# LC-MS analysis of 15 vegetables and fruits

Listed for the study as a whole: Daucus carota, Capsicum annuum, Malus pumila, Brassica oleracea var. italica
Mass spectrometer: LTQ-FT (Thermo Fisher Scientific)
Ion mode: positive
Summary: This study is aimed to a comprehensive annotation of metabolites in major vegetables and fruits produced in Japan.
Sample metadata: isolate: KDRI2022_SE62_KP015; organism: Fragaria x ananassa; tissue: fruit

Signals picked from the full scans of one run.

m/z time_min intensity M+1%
542.731 11.29 1.4e6 -
458.770 11.29 1.2e6 7
374.808 11.29 1.2e6 6
626.692 11.29 1.2e6 26
710.654 11.29 8.8e5 34
544.730 11.29 7.6e5 -
546.728 11.29 1.6e5 -
962.239 11.29 1.2e5 -
959.684 11.29 1.0e5 -
206.886 11.36 8.4e5 -
968.499 11.36 3.0e5 -
970.494 11.36 2.1e5 -
1054.457 11.36 1.7e5 -
713.642 11.36 1.7e5 -
843.557 11.36 1.3e5 -
839.577 11.36 1.2e5 -
755.613 11.36 1.0e5 -
631.668 11.36 8.8e4 -
615.789 11.43 9.1e4 -
680.668 11.49 3.0e5 -
381.079 11.61 6.7e5 -
475.176 11.65 1.6e6 -
673.221 11.65 3.8e5 -
846.074 11.65 1.2e5 -
265.114 11.69 4.3e6 9
467.126 11.69 6.5e5 -
133.061 11.69 3.8e5 -
614.738 11.69 3.5e5 -
747.088 11.69 2.7e5 -
748.643 11.69 2.1e5 -
964.823 11.69 1.6e5 -
613.692 11.69 1.4e5 -
847.065 11.69 1.2e5 -
379.111 11.75 9.4e5 -
614.269 11.75 2.4e5 -
839.164 11.75 1.1e5 -
615.792 11.87 1.2e5 -
293.145 11.93 3.7e6 11
393.126 11.93 1.1e6 -
147.076 11.93 9.1e5 -
295.113 12.04 2.4e5 -
258.110 12.20 3.2e6 9
148.060 12.26 3.3e5 -
262.103 12.26 2.3e5 -
265.103 12.26 2.0e5 -
279.047 12.32 5.0e5 -
441.100 12.32 4.3e5 -
343.123 12.38 1.4e6 14
309.129 12.38 7.1e5 12
247.057 12.38 3.4e5 -
668.231 12.38 1.6e5 -
261.036 12.38 1.2e5 -
264.108 12.38 1.0e5 -
270.118 12.43 1.2e5 -
490.176 12.49 5.3e5 18
284.079 12.49 1.9e5 -
505.174 12.54 3.9e5 25
279.118 12.54 3.8e5 -
423.089 12.54 3.2e5 -
472.165 12.54 2.0e5 -
414.160 12.54 1.7e5 -
649.217 12.59 7.2e6 27
487.165 12.59 1.3e6 22
289.091 12.59 1.0e6 13
525.121 12.59 8.1e5 20
363.068 12.59 6.3e5 12
342.139 12.59 6.1e5 -
457.166 12.59 2.0e5 -
271.081 12.59 1.9e5 -
408.149 12.59 1.7e5 -
310.112 12.59 1.2e5 -
562.952 12.59 1.1e5 -
325.112 12.66 3.1e7 14
464.143 12.66 4.9e5 -
504.192 12.66 4.2e5 -
307.102 12.66 4.1e5 -
677.020 12.66 4.0e5 -
204.086 12.66 3.6e5 -
675.750 12.66 3.4e5 -
614.739 12.66 3.1e5 -
612.646 12.66 3.0e5 -
446.132 12.66 2.8e5 -
811.268 12.66 2.5e5 -
843.094 12.66 2.3e5 -
748.644 12.66 2.2e5 -
302.090 12.66 2.0e5 -
674.483 12.66 2.0e5 -
962.243 12.66 1.6e5 -
610.567 12.66 1.5e5 -
959.681 12.66 1.4e5 -
451.144 12.66 1.3e5 -
198.097 12.66 1.1e5 -
145.049 12.66 1.1e5 -
751.771 12.66 1.0e5 -
1122.346 12.66 8.8e4 -
219.026 12.71 5.9e5 -
687.173 12.71 5.7e5 27
666.243 12.71 2.8e5 -
849.225 12.71 2.4e5 -
626.196 12.71 1.7e5 -
619.219 12.71 1.3e5 -
254.069 12.77 2.3e5 -
475.177 12.83 4.2e5 -
885.247 12.89 2.5e5 -
284.133 12.89 2.1e5 -
543.132 12.94 1.2e6 22
608.239 12.94 4.7e5 -
637.229 12.94 3.1e5 -
1026.372 12.94 1.2e5 -
864.307 12.94 1.0e5 -
603.152 12.94 9.9e4 -
446.186 12.99 1.1e6 21
705.184 12.99 4.9e5 24
867.235 12.99 1.3e5 42
667.228 13.03 9.9e5 26
276.119 13.03 7.5e5 9
363.068 13.08 4.4e5 -
829.282 13.08 2.0e5 -
847.289 13.08 1.1e5 27
649.218 13.12 3.1e6 27
487.165 13.12 1.5e6 19
505.174 13.12 3.8e5 18
973.326 13.12 1.7e5 -
271.081 13.12 8.7e4 -
343.123 13.17 1.0e6 15
811.271 13.17 4.6e5 39
381.079 13.22 3.2e6 15
388.181 13.22 8.8e5 16
458.186 13.22 5.7e5 -
360.149 13.28 2.3e6 14
490.176 13.28 1.1e6 22
504.191 13.28 4.2e5 -
342.139 13.28 3.8e5 -
432.170 13.28 2.8e5 -
849.222 13.28 9.8e4 -
847.301 13.28 9.3e4 -
684.255 13.34 2.4e5 -
665.212 13.40 1.8e5 -
593.192 13.40 1.4e5 -
1047.293 13.40 8.7e4 -
723.194 13.44 5.3e5 27
702.265 13.44 3.3e5 29
522.202 13.49 6.4e5 18
544.135 13.49 2.3e5 56
864.320 13.49 8.7e4 -
475.176 13.55 3.7e5 -
783.214 13.60 1.8e5 -
712.198 13.65 1.8e5 53
883.254 13.65 1.5e5 62
738.150 13.65 1.4e5 39
770.151 13.65 1.3e5 25
1027.382 13.70 1.3e5 -
541.142 13.70 1.1e5 43
466.112 13.83 3.5e5 -
605.202 13.83 1.1e5 -
744.082 13.83 1.1e5 -
478.158 13.95 1.6e6 -
203.102 13.95 5.1e5 9
543.131 14.02 1.1e6 22
522.202 14.02 3.7e5 26
637.229 14.02 2.4e5 -
256.081 14.08 2.8e5 -
308.091 14.15 1.1e7 9
914.290 14.15 1.1e6 32
724.284 14.15 9.9e5 -
782.247 14.15 7.7e5 -
662.169 14.15 7.6e5 -
592.243 14.15 7.1e5 -
677.019 14.15 5.2e5 -
912.276 14.15 5.1e5 43
675.747 14.15 4.8e5 -
812.259 14.15 4.5e5 -
673.222 14.15 4.4e5 -
614.739 14.15 4.1e5 -
750.204 14.15 3.9e5 -
612.646 14.15 3.7e5 -
671.967 14.15 3.0e5 -
748.643 14.15 2.5e5 -
962.253 14.15 2.2e5 -
674.483 14.15 2.1e5 -
337.076 14.15 1.9e5 -
470.142 14.15 1.8e5 -
615.789 14.15 1.7e5 -
847.058 14.15 1.6e5 -
613.692 14.15 1.6e5 -
307.083 14.15 1.5e5 -
959.677 14.15 1.5e5 -
624.232 14.15 1.2e5 -
562.952 14.15 1.2e5 -
846.070 14.15 1.1e5 -
751.768 14.15 9.2e4 -
840.147 14.15 9.0e4 -
306.165 14.19 7.0e5 -
460.202 14.19 6.8e5 17
650.206 14.19 5.9e5 29
645.163 14.19 3.3e5 67
318.165 14.19 3.2e5 -
450.117 14.19 2.2e5 -
496.170 14.19 2.1e5 -
268.104 14.19 2.1e5 -
477.086 14.19 1.5e5 -
589.198 14.19 1.1e5 -
608.138 14.23 2.1e5 -
319.066 14.27 9.8e4 -
325.112 14.53 1.3e5 -
723.194 14.73 1.5e5 28
381.079 14.78 9.3e5 14
492.174 14.85 2.4e5 22
475.176 14.92 1.6e5 -
702.264 14.92 1.2e5 24
360.149 15.01 8.6e5 14
589.069 15.01 2.5e5 24
619.043 15.06 9.5e4 -
409.018 15.18 1.5e5 15
423.016 15.18 1.2e5 -
230.990 15.26 6.4e5 7
438.980 15.26 3.4e5 -
210.060 15.33 4.8e5 -
437.972 15.33 2.0e5 -
372.113 15.43 1.6e5 -
631.006 15.60 2.0e5 -
385.060 15.60 8.6e4 -
193.034 15.68 1.0e6 6
234.060 15.68 4.5e5 8
381.079 16.36 2.0e5 15
589.068 16.36 8.7e4 -
360.149 16.51 2.4e5 14
310.113 16.85 8.6e4 17
524.196 19.93 1.6e5 -
543.131 20.03 1.0e5 17
325.112 20.09 1.0e5 13
308.090 20.56 6.1e6 -
337.076 20.56 1.7e5 -
675.750 20.56 1.5e5 -
671.964 20.56 1.1e5 -
677.019 20.63 1.6e5 -
614.739 20.63 1.4e5 -
612.648 20.63 1.3e5 -
750.203 20.63 1.1e5 -
674.484 20.63 1.1e5 -
175.024 20.63 9.8e4 -
193.034 20.70 2.4e6 6
234.060 20.70 9.1e5 -
210.060 20.70 3.4e5 -
437.971 20.70 1.7e5 -
385.060 20.70 1.3e5 -
230.990 20.76 1.4e5 -
374.107 20.83 2.6e5 -
438.979 20.83 1.3e5 -
409.018 20.83 1.1e5 -
360.149 20.97 8.8e4 -
371.144 21.13 1.0e5 20
613.158 21.38 1.3e5 -
307.082 21.38 1.0e5 -
190.071 21.38 9.0e4 -
321.165 21.55 1.6e5 15
739.247 23.91 9.9e4 -
190.071 23.95 1.8e5 -
379.134 23.95 9.6e4 -
321.165 23.99 9.5e5 16
474.217 24.05 1.2e5 21
384.222 24.17 1.3e5 -
624.233 24.32 3.5e5 25
645.163 24.32 1.4e5 -
475.165 24.32 8.7e4 -
450.117 24.38 3.1e5 -
589.196 24.38 1.1e5 -
786.284 24.38 9.5e4 -
434.201 24.45 1.4e5 25
788.280 24.54 5.3e5 34
607.206 24.54 4.3e5 24
182.081 24.54 2.9e5 -
629.189 24.54 1.3e5 20
524.197 24.54 1.1e5 -
268.104 24.95 7.3e5 9
474.217 24.95 1.2e5 23
673.221 24.95 8.8e4 -
778.295 25.00 2.8e5 34
818.290 25.00 1.7e5 38
608.138 25.04 1.6e5 25
1000.370 25.04 1.4e5 -
649.217 25.25 4.8e5 27
666.243 25.25 1.8e5 -
384.222 25.25 9.7e4 17
298.186 25.29 9.1e4 -
270.154 25.34 1.1e5 -
322.106 25.40 1.7e5 -
284.099 25.63 4.9e5 10
538.127 25.68 1.1e6 23
781.259 25.76 1.6e5 32
883.292 25.98 9.7e4 23
918.328 25.98 9.7e4 33
796.271 26.02 9.6e4 -
540.143 26.27 1.8e5 22
721.239 26.27 1.8e5 27
739.249 26.31 6.0e5 32
322.106 26.31 5.7e5 12
756.275 26.31 2.5e5 32
781.260 26.46 3.0e5 34
798.284 26.46 1.2e5 32
538.127 26.64 2.3e6 24
721.239 26.70 3.0e5 32
973.322 26.70 8.8e4 38
739.249 26.74 1.0e6 30
756.276 26.74 4.4e5 31
286.092 27.01 5.6e5 13
663.586 27.01 1.5e5 104
540.142 27.09 3.4e5 23
682.169 27.09 1.1e5 25
1033.346 27.24 1.7e5 43
1015.335 27.24 9.2e4 41
663.586 27.60 3.4e5 92
664.158 27.67 1.7e5 30
565.228 27.67 1.3e5 -
682.168 27.67 1.2e5 -
303.071 27.75 5.0e5 15
418.134 27.75 2.3e5 -
294.064 27.84 1.2e5 10
345.081 27.93 1.4e5 -
434.122 28.03 8.6e5 20
207.050 28.03 1.5e5 -
224.076 28.03 1.0e5 -
565.228 28.20 1.6e5 29
474.160 28.29 2.6e5 23
552.143 28.29 2.3e5 26
867.211 28.37 6.2e5 48
663.586 28.55 1.0e6 94
811.271 28.55 1.7e5 -
802.264 28.55 1.1e5 56
477.087 28.71 1.3e5 20
595.165 28.76 2.4e5 32
871.290 28.79 1.8e6 37
888.317 28.79 5.2e5 36
853.280 28.79 4.7e5 36
721.238 28.79 8.8e4 -
328.139 28.88 1.1e5 13
1036.369 28.98 6.0e5 48
1165.386 28.98 1.2e5 60
498.160 28.98 8.8e4 -
387.139 29.04 9.5e4 -
874.317 29.26 2.3e5 -
380.180 29.26 1.0e5 -
962.243 29.26 1.0e5 -
166.086 29.34 1.9e6 10
207.112 29.34 7.5e5 11
675.749 29.34 2.3e5 -
500.175 29.34 2.2e5 -
677.021 29.34 2.0e5 -
614.739 29.34 1.8e5 -
747.089 29.34 1.5e5 -
671.966 29.34 1.3e5 -
612.644 29.34 1.2e5 -
674.483 29.34 1.2e5 -
844.307 29.34 9.1e4 -
867.210 29.40 6.9e5 56
535.191 29.47 3.3e6 28
770.177 29.61 1.3e5 -
943.312 29.68 1.2e5 -
1003.333 29.94 9.3e5 41
985.323 29.94 2.4e5 46
1020.360 29.94 2.3e5 42
823.270 29.97 2.1e5 34
595.166 29.97 1.1e5 30
468.207 30.03 1.1e5 24
423.149 30.09 2.1e5 23
430.191 30.20 1.0e5 20
1135.375 30.26 3.9e5 46
1117.366 30.26 1.0e5 -
955.310 30.33 9.4e4 44
220.118 30.46 1.3e5 -
298.149 30.57 2.5e5 12
326.180 30.57 2.3e5 14
1267.420 30.69 1.9e5 45
325.112 30.69 1.6e5 12
851.216 30.69 1.5e5 55
204.086 30.69 1.3e5 -
291.107 31.11 6.6e6 14
336.165 31.11 8.0e5 16
313.089 31.11 1.7e5 17
634.118 31.11 1.3e5 61
675.749 31.11 1.0e5 -
605.159 31.11 9.2e4 -
603.189 31.18 4.1e5 25
329.063 31.18 2.1e5 -
598.233 31.18 1.2e5 -
380.154 31.18 8.9e4 -
619.161 31.18 8.9e4 -
521.201 31.39 1.2e5 28
851.217 31.46 1.8e5 60
432.131 31.63 5.7e5 24
436.218 31.63 8.8e4 -
453.138 31.71 1.5e5 -
554.158 31.87 2.7e5 23
681.164 31.87 1.9e5 30
599.196 32.23 8.8e4 -
750.227 32.42 1.3e5 -
596.154 32.52 2.2e5 33
298.096 32.79 3.2e5 -
753.164 32.98 3.4e5 45
584.269 33.14 2.9e6 32
